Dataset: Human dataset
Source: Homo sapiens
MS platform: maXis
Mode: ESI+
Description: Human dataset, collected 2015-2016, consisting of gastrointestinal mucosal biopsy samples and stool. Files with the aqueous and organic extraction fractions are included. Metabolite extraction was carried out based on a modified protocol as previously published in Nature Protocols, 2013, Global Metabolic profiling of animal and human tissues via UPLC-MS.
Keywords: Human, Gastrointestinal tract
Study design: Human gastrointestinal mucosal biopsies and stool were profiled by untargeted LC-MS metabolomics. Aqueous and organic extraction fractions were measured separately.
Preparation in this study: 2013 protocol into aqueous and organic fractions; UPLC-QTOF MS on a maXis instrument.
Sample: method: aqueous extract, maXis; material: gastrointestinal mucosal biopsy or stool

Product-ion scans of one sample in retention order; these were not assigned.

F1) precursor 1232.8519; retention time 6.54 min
# m/z	Abundance
101.070	21
110.070	21
120.080	100
129.100	61
132.100	20
136.074	65
143.116	29
183.146	24
185.127	18
189.120	29
201.121	24
216.094	18
226.116	31
226.151	21
284.121	66
656.581	29
684.853	21
730.879	19

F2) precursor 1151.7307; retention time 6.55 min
# m/z	Abundance
110.069	33
120.078	100
129.101	69
136.074	66
143.116	22
185.090	26
185.125	18
189.120	19
191.115	23
201.119	29
211.142	17
226.114	19
284.120	37
302.204	18
369.212	20
656.334	26
730.874	20
738.353	21

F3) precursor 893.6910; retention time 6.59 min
# m/z	Abundance
102.055	29
110.072	23
120.082	42
129.104	100
136.077	51
187.110	24
199.109	33
201.124	29
213.087	29
217.085	25
225.100	59
226.119	48
227.104	30
237.125	36
356.150	25
380.147	43
497.219	21
500.274	23

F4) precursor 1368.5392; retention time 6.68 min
# m/z	Abundance
101.074	27
110.071	27
120.081	69
129.102	100
136.075	89
159.093	27
169.095	27
189.123	43
219.113	32
240.096	30
280.164	30
284.124	94
285.125	31
684.862	28
875.115	31
912.813	28
913.148	39
974.516	29

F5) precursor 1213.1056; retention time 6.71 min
# m/z	Abundance
110.071	53
120.080	100
129.064	23
129.102	90
132.102	34
136.075	69
143.117	38
185.093	27
199.111	24
203.101	24
217.137	44
219.110	26
240.096	29
284.124	72
369.216	27
656.592	30
685.108	25
694.369	23

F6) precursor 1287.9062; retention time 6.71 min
# m/z	Abundance
110.068	47
120.079	98
129.102	39
136.077	83
189.124	46
191.118	36
201.121	69
211.146	34
226.154	35
284.123	100
324.129	38
347.168	60
369.212	40
374.167	33
684.609	34
684.864	62
685.119	40
730.900	36

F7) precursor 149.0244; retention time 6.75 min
# m/z	Abundance
93.032	13
95.063	9
111.042	8
117.039	5
121.029	51
122.035	7
123.032	8
130.041	7
149.024	100

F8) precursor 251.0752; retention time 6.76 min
# m/z	Abundance
111.998	9
121.003	7
130.009	11
139.018	7
144.998	8
149.024	100
150.028	10
177.000	6
178.979	10
193.993	7
195.012	15
196.054	8
203.951	7
204.022	11
207.034	10
222.952	7
223.957	9
238.965	8

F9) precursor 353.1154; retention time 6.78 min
# m/z	Abundance
102.993	12
112.000	26
130.010	23
132.006	10
132.099	9
149.024	31
167.998	32
177.001	23
186.007	51
195.012	100
204.019	76
214.042	10
222.991	9
223.047	23
225.043	15
251.077	11
256.934	11
269.035	17

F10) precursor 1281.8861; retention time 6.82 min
# m/z	Abundance
120.080	100
129.102	65
136.075	94
143.120	46
183.149	29
187.065	29
197.131	29
203.099	44
217.132	28
226.119	41
226.156	35
284.125	44
285.129	35
348.191	32
581.282	32
650.986	30
731.389	37
936.170	28

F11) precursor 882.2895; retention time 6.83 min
# m/z	Abundance
110.070	64
120.078	75
129.100	100
130.063	19
136.073	82
141.099	22
159.087	18
171.111	24
183.113	18
185.089	30
185.163	21
187.141	19
199.176	20
201.118	42
212.101	19
226.116	27
237.129	31
584.266	19

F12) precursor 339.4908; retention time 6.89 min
# m/z	Abundance
122.040	12
132.971	12
143.029	12
149.020	100
150.024	11
158.943	12
170.050	11
177.055	11
182.880	11
184.910	14
198.992	10
207.026	11
227.066	12
232.005	10
237.058	11
256.810	13
263.076	11
319.100	10
